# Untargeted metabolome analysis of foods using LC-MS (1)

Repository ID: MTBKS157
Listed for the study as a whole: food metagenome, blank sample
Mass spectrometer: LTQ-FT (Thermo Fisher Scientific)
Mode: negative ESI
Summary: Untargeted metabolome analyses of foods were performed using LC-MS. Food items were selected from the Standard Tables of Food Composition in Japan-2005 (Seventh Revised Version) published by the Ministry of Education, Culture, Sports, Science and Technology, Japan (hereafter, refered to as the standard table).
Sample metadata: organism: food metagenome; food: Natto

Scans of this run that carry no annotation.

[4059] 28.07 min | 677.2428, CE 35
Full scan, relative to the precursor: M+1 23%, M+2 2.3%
> 614.691 4%
> 615.318 17%
> 632.320 5%
> 633.389 5%
> 659.226 100%

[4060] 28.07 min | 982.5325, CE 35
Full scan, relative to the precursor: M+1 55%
> 512.431 4%
> 609.448 9%
> 835.546 6%
> 853.573 4%
> 964.476 100%

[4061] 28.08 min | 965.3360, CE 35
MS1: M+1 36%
> 483.299 15%
> 727.259 7%
> 787.381 12%
> 819.234 13%
> 831.534 8%
> 847.273 7%
> 928.444 20%
> 929.537 13%
> 946.469 100%
> 947.391 70%

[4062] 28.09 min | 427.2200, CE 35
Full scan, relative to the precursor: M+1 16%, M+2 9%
> 127.965 29%
> 223.206 6%
> 243.027 10%
> 280.087 16%
> 298.334 43%
> 365.369 5%
> 383.400 20%
> 408.694 34%
> 409.380 100%

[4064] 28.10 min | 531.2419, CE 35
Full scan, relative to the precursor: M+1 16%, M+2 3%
> 513.275 100%

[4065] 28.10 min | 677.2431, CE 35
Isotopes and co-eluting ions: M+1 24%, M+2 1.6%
> 615.357 15%
> 632.363 5%
> 633.451 3%
> 659.227 100%

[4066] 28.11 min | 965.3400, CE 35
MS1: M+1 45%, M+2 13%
> 483.290 14%
> 787.392 9%
> 805.276 7%
> 819.234 8%
> 831.398 9%
> 847.225 5%
> 928.398 21%
> 929.526 7%
> 946.460 100%
> 947.379 57%

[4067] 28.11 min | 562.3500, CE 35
> 400.254 9%
> 433.247 8%
> 447.305 9%
> 500.447 8%
> 517.265 36%
> 518.377 31%
> 532.385 10%
> 543.339 36%
> 544.303 100%
> 545.467 9%

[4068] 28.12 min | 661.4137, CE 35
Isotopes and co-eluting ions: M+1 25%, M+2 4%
> 626.249 9%
> 644.297 100%

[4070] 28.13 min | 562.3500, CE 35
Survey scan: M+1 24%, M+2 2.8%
> 433.326 9%
> 474.520 8%
> 500.558 9%
> 517.305 45%
> 518.456 22%
> 526.201 10%
> 531.438 10%
> 532.432 10%
> 543.322 77%
> 544.360 100%

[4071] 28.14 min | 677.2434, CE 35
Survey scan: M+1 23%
> 615.395 20%
> 632.383 6%
> 633.371 4%
> 658.725 17%
> 659.334 100%

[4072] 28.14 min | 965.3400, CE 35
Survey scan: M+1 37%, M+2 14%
> 483.311 13%
> 787.273 9%
> 805.338 6%
> 819.436 10%
> 831.383 8%
> 849.423 6%
> 928.414 17%
> 929.475 10%
> 946.452 100%
> 947.407 54%

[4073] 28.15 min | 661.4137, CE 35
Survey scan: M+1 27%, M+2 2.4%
> 626.287 7%
> 644.302 100%

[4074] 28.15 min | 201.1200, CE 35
> 86.902 5%
> 130.004 57%
> 157.107 100%

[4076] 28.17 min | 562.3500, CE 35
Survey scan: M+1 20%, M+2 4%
> 400.335 5%
> 446.243 11%
> 499.816 6%
> 517.316 38%
> 518.371 26%
> 532.517 6%
> 538.331 6%
> 543.305 45%
> 544.322 100%
> 552.999 5%

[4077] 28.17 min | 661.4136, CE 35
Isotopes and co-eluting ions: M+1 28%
> 618.287 3%
> 626.288 7%
> 644.286 100%

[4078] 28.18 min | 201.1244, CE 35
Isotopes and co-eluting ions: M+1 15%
> 86.997 4%
> 130.018 61%
> 157.058 100%
> 183.159 3%

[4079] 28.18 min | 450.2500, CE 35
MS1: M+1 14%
> 216.025 6%
> 218.219 6%
> 242.996 7%
> 333.168 39%
> 407.280 50%
> 415.413 10%
> 420.432 11%
> 421.519 21%
> 432.288 100%
> 433.332 18%

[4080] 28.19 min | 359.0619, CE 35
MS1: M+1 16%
> 127.967 21%
> 191.071 57%
> 223.118 15%
> 229.228 43%
> 242.157 78%
> 243.230 100%
> 314.315 89%
> 315.263 20%
> 340.213 25%
> 341.221 38%

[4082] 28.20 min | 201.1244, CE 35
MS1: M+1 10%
> 86.896 4%
> 130.004 56%
> 157.043 100%

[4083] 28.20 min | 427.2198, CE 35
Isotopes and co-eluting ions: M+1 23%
> 128.004 32%
> 243.168 7%
> 280.229 5%
> 298.214 35%
> 365.301 18%
> 383.412 13%
> 408.346 7%
> 409.351 100%

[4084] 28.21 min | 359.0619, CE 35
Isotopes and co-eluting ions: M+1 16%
> 127.927 17%
> 190.924 100%
> 229.260 23%
> 242.156 47%
> 243.258 68%
> 314.238 32%
> 315.305 39%
> 329.311 13%
> 340.126 19%
> 341.227 60%

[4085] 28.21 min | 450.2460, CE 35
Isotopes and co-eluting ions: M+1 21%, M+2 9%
> 223.077 10%
> 249.116 16%
> 281.148 12%
> 333.249 11%
> 334.314 11%
> 405.225 21%
> 406.314 27%
> 407.437 31%
> 432.263 100%
> 433.127 19%

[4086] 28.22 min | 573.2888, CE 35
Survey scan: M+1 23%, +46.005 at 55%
> 444.300 3%
> 511.339 8%
> 528.387 4%
> 529.447 6%
> 542.380 3%
> 554.477 16%
> 555.342 100%
> 556.396 5%

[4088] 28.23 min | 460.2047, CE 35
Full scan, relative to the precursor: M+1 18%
> 281.212 4%
> 415.261 4%
> 442.176 100%

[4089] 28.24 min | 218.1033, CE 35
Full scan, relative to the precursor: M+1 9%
> 87.961 100%
> 146.069 11%

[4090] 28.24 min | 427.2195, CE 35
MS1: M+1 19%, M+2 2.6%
> 127.930 29%
> 243.119 5%
> 280.313 5%
> 298.155 34%
> 365.238 13%
> 383.395 13%
> 409.282 100%

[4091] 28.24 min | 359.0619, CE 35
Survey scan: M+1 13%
> 127.950 20%
> 191.055 85%
> 209.057 16%
> 229.207 36%
> 242.200 78%
> 243.191 100%
> 314.214 65%
> 315.339 29%
> 329.273 21%
> 341.229 68%

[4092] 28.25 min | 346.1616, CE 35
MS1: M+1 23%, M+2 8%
> 127.886 17%
> 184.067 12%
> 214.098 10%
> 215.115 17%
> 223.135 8%
> 298.250 26%
> 301.275 10%
> 302.264 11%
> 310.248 12%
> 328.241 100%

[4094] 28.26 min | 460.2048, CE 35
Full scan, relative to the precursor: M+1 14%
> 281.208 3%
> 415.244 6%
> 441.532 12%
> 442.274 100%

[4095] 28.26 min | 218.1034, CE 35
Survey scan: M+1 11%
> 87.877 100%
> 146.055 10%
> 187.093 4%

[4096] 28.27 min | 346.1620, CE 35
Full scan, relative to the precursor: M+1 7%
> 128.010 19%
> 184.086 15%
> 214.149 23%
> 215.184 22%
> 298.271 31%
> 301.212 16%
> 302.340 18%
> 310.246 17%
> 315.277 20%
> 328.195 100%

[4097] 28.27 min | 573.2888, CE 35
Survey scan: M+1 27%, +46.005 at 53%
> 511.348 6%
> 529.464 3%
> 555.262 100%
> 556.313 3%

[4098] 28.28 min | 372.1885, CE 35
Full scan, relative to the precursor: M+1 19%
> 210.188 6%
> 225.209 4%
> 241.081 100%
> 243.298 4%
> 271.279 8%
> 285.346 4%
> 328.192 70%
> 342.304 15%
> 354.201 6%
> 355.343 28%

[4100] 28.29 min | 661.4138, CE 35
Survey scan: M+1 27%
> 512.418 3%
> 617.310 8%
> 625.411 4%
> 643.307 100%

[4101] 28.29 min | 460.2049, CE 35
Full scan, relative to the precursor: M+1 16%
> 281.244 4%
> 415.325 7%
> 442.255 100%

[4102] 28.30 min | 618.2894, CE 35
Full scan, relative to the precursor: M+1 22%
> 468.234 5%
> 485.299 12%
> 486.326 5%
> 503.367 24%
> 565.341 9%
> 582.337 7%
> 583.361 44%
> 599.414 21%
> 600.355 100%
> 601.397 26%

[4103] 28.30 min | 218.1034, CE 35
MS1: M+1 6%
> 87.867 100%
> 146.049 14%

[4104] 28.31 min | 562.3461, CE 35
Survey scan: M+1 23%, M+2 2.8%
> 278.215 10%
> 401.298 9%
> 433.159 11%
> 501.353 9%
> 518.352 10%
> 519.261 51%
> 533.403 40%
> 544.710 68%
> 545.451 100%
> 553.774 23%

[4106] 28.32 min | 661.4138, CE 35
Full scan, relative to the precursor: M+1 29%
> 512.152 5%
> 617.345 7%
> 625.313 6%
> 626.411 3%
> 643.302 100%

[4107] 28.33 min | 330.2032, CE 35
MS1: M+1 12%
> 229.163 7%
> 230.285 4%
> 286.247 100%
> 287.232 64%

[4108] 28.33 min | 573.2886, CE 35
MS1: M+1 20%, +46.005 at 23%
> 511.427 4%
> 555.270 100%
> 556.359 4%

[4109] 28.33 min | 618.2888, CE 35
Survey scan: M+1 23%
> 375.239 4%
> 468.311 4%
> 485.326 16%
> 503.379 25%
> 565.441 7%
> 582.387 7%
> 583.376 41%
> 599.338 18%
> 600.329 100%
> 601.321 23%

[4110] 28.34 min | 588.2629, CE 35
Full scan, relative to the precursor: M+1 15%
> 514.402 7%
> 526.328 8%
> 543.344 5%
> 544.321 27%
> 552.387 6%
> 553.388 4%
> 558.418 6%
> 569.338 32%
> 570.312 100%
> 571.357 31%

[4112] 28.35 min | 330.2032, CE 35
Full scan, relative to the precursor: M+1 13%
> 229.267 7%
> 286.208 100%

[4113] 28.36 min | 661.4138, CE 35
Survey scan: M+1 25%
> 512.303 5%
> 617.320 9%
> 643.355 100%
> 644.255 3%

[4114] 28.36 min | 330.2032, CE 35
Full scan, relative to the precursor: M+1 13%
> 229.143 8%
> 230.280 5%
> 286.221 100%
> 287.222 91%

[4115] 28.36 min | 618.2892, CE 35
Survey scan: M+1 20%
> 468.247 5%
> 485.270 15%
> 486.285 5%
> 503.393 27%
> 565.319 9%
> 582.330 8%
> 583.374 47%
> 599.338 19%
> 600.346 100%
> 601.303 23%

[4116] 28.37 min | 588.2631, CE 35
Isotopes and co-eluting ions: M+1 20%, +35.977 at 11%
> 487.310 4%
> 514.251 6%
> 543.692 8%
> 544.366 18%
> 552.305 10%
> 553.338 4%
> 558.371 4%
> 569.498 35%
> 570.359 100%
> 571.266 27%

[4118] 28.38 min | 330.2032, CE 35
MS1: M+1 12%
> 229.234 7%
> 286.213 100%

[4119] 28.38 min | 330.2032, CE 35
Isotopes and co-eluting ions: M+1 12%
> 229.205 9%
> 230.276 4%
> 286.246 100%
> 287.241 83%

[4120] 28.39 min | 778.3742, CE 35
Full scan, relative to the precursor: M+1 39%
> 585.400 20%
> 629.437 16%
> 647.477 8%
> 673.285 7%
> 690.369 10%
> 691.500 16%
> 704.482 16%
> 734.404 100%
> 748.477 17%
> 760.415 19%

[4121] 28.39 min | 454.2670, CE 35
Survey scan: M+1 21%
> 180.063 5%
> 198.172 10%
> 206.092 7%
> 224.184 19%
> 242.059 49%
> 290.252 21%
> 308.282 100%
> 409.165 17%
> 410.390 6%
> 436.285 45%

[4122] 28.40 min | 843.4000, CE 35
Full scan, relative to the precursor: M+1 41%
> 807.404 45%
> 825.318 100%

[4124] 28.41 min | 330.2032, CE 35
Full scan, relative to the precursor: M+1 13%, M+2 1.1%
> 229.156 6%
> 286.174 100%

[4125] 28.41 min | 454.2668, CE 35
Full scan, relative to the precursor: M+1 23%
> 180.058 4%
> 198.233 11%
> 206.143 8%
> 224.150 18%
> 242.200 47%
> 290.301 19%
> 308.217 100%
> 409.246 14%
> 436.305 41%
> 437.352 5%

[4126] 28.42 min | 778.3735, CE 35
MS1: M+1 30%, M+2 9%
> 585.400 17%
> 629.333 13%
> 647.418 9%
> 673.299 7%
> 690.371 11%
> 691.446 17%
> 704.407 24%
> 734.424 100%
> 748.423 25%
> 760.396 27%

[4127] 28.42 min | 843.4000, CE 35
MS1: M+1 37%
> 807.395 48%
> 824.441 6%
> 825.424 100%

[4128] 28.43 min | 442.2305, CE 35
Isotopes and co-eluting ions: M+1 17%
> 171.075 3%
> 201.029 4%
> 281.240 13%
> 355.288 11%
> 398.347 5%
> 412.306 100%
> 424.250 4%

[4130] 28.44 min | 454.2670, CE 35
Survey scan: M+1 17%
> 180.118 5%
> 198.097 9%
> 206.163 7%
> 224.117 19%
> 242.169 41%
> 290.290 17%
> 308.248 100%
> 409.341 5%
> 410.339 6%
> 436.333 41%

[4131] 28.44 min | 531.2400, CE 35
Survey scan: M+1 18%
> 513.260 100%

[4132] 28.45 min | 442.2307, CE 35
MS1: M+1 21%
> 281.155 10%
> 355.324 12%
> 398.290 4%
> 412.275 100%
> 424.258 3%

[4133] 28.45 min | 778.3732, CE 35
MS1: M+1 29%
> 585.464 18%
> 629.395 11%
> 647.250 10%
> 690.365 9%
> 691.422 19%
> 704.523 15%
> 716.488 7%
> 734.407 100%
> 748.324 20%
> 760.383 19%

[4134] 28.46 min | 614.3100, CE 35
> 450.297 4%
> 466.267 10%
> 468.409 24%
> 484.332 20%
> 485.465 7%
> 570.420 4%
> 578.391 4%
> 595.312 14%
> 596.378 100%

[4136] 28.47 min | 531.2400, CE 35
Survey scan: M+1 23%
> 513.234 100%

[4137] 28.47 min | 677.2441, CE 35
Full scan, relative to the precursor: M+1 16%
> 615.328 18%
> 632.335 4%
> 659.233 100%

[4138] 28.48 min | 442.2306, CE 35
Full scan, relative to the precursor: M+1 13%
> 281.236 7%
> 355.227 12%
> 398.293 3%
> 412.300 100%
> 424.291 4%

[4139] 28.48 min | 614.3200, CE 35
> 450.380 3%
> 466.359 9%
> 467.317 4%
> 468.295 24%
> 484.312 17%
> 485.434 8%
> 570.374 3%
> 578.364 6%
> 595.326 9%
> 596.377 100%

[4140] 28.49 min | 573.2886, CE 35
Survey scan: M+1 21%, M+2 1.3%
> 511.361 4%
> 555.357 100%
> 556.319 36%

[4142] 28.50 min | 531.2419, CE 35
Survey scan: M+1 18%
> 513.249 100%

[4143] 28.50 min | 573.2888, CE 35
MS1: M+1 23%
> 511.357 3%
> 555.340 100%
> 556.336 32%

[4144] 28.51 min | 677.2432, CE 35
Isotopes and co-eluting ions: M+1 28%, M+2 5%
> 615.362 17%
> 632.305 4%
> 659.218 100%

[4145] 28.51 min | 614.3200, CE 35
> 450.363 5%
> 466.276 10%
> 467.427 4%
> 468.322 27%
> 484.293 22%
> 485.378 8%
> 570.441 4%
> 578.399 6%
> 595.404 15%
> 596.409 100%

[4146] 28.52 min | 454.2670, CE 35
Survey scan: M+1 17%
> 198.151 8%
> 206.155 6%
> 224.171 17%
> 242.174 41%
> 243.185 5%
> 290.204 15%
> 308.250 100%
> 309.264 17%
> 436.333 39%
> 437.308 14%

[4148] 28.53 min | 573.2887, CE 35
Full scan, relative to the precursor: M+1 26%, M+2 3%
> 511.372 4%
> 555.328 100%
> 556.310 33%

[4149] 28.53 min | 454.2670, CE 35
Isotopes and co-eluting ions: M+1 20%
> 198.185 8%
> 206.069 8%
> 224.141 19%
> 242.151 48%
> 243.202 6%
> 290.256 17%
> 308.211 100%
> 309.349 19%
> 436.321 40%
> 437.308 16%

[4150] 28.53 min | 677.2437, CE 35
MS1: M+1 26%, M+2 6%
> 615.271 19%
> 632.320 4%
> 633.413 3%
> 659.186 100%

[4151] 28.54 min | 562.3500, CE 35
> 446.196 8%
> 456.229 8%
> 474.438 8%
> 513.790 12%
> 517.341 54%
> 518.299 42%
> 531.265 32%
> 532.390 15%
> 543.336 81%
> 544.340 100%

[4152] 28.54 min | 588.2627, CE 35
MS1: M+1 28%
> 514.335 6%
> 526.397 5%
> 543.552 6%
> 544.338 19%
> 552.343 10%
> 553.410 5%
> 558.411 3%
> 569.322 36%
> 570.330 100%
> 571.331 30%

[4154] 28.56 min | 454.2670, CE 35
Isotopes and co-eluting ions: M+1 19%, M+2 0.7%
> 198.134 8%
> 206.071 7%
> 224.127 19%
> 242.149 46%
> 243.099 7%
> 290.239 18%
> 308.255 100%
> 309.244 21%
> 436.292 44%
> 437.312 14%

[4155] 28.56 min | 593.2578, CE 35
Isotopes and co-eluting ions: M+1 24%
> 290.150 6%
> 447.387 8%
> 464.397 4%
> 557.345 6%
> 574.524 12%
> 575.314 100%

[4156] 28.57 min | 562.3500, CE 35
> 400.262 9%
> 446.242 8%
> 474.362 7%
> 500.239 12%
> 517.311 47%
> 518.380 35%
> 531.315 13%
> 543.492 71%
> 544.381 100%
> 545.363 9%

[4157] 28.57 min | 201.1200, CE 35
> 87.010 3%
> 130.011 56%
> 157.039 100%
> 183.132 4%

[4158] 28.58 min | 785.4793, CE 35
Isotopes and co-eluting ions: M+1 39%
> 521.292 8%
> 597.302 5%
> 638.284 6%
> 652.955 5%
> 670.460 7%
> 741.446 26%
> 754.192 5%
> 755.443 11%
> 767.421 100%
> 768.508 16%

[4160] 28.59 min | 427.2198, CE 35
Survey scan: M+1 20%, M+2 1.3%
> 127.996 33%
> 243.041 7%
> 280.198 3%
> 298.282 37%
> 365.257 15%
> 383.345 14%
> 409.227 100%

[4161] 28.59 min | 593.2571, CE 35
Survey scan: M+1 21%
> 290.148 6%
> 429.185 3%
> 447.374 7%
> 464.340 3%
> 557.346 6%
> 574.510 8%
> 575.359 100%

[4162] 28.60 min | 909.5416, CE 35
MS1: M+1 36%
> 516.517 8%
> 536.300 9%
> 626.085 8%
> 723.268 10%
> 753.207 8%
> 794.532 11%
> 865.481 82%
> 866.423 9%
> 891.436 100%
> 892.471 11%

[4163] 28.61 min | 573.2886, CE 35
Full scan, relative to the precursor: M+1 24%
> 512.378 3%
> 556.348 100%
> 557.306 17%

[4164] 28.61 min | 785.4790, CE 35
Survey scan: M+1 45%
> 597.345 6%
> 656.355 5%
> 670.580 6%
> 723.479 6%
> 741.451 19%
> 749.275 7%
> 755.582 9%
> 766.711 12%
> 767.439 100%
> 768.572 10%

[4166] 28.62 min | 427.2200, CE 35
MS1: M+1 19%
> 127.922 28%
> 243.154 5%
> 298.183 31%
> 365.294 12%
> 383.318 12%
> 409.321 100%

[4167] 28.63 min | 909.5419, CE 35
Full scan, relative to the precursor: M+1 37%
> 632.375 9%
> 778.531 10%
> 821.465 21%
> 822.207 10%
> 835.555 14%
> 847.789 12%
> 865.525 88%
> 867.578 10%
> 879.467 15%
> 891.485 100%

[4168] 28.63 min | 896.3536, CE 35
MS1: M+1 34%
> 343.149 3%
> 749.378 7%
> 860.385 6%
> 865.522 4%
> 877.560 21%
> 878.427 100%

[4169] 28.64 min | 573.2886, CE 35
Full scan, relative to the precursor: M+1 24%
> 512.383 3%
> 556.345 100%
> 557.301 25%

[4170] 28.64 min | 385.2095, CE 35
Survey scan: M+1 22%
> 171.073 9%
> 201.086 6%
> 298.231 10%
> 341.216 5%
> 355.237 100%

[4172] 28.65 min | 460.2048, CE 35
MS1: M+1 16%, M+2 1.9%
> 412.393 6%
> 442.186 100%

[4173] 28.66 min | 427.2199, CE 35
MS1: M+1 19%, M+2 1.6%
> 127.990 30%
> 243.211 6%
> 298.278 38%
> 365.304 10%
> 383.402 9%
> 409.245 100%

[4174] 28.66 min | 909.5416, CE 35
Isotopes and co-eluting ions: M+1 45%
> 776.900 9%
> 780.571 8%
> 795.111 5%
> 822.531 6%
> 847.473 12%
> 865.264 61%
> 873.429 6%
> 879.237 9%
> 891.432 100%
> 892.338 6%

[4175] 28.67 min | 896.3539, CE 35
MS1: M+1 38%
> 749.314 6%
> 860.355 6%
> 877.651 15%
> 878.396 100%

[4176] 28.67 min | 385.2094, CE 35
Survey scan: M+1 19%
> 171.100 8%
> 201.098 9%
> 298.282 11%
> 341.235 6%
> 355.267 100%
> 367.214 3%

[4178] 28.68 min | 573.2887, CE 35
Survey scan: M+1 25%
> 511.420 6%
> 555.333 100%
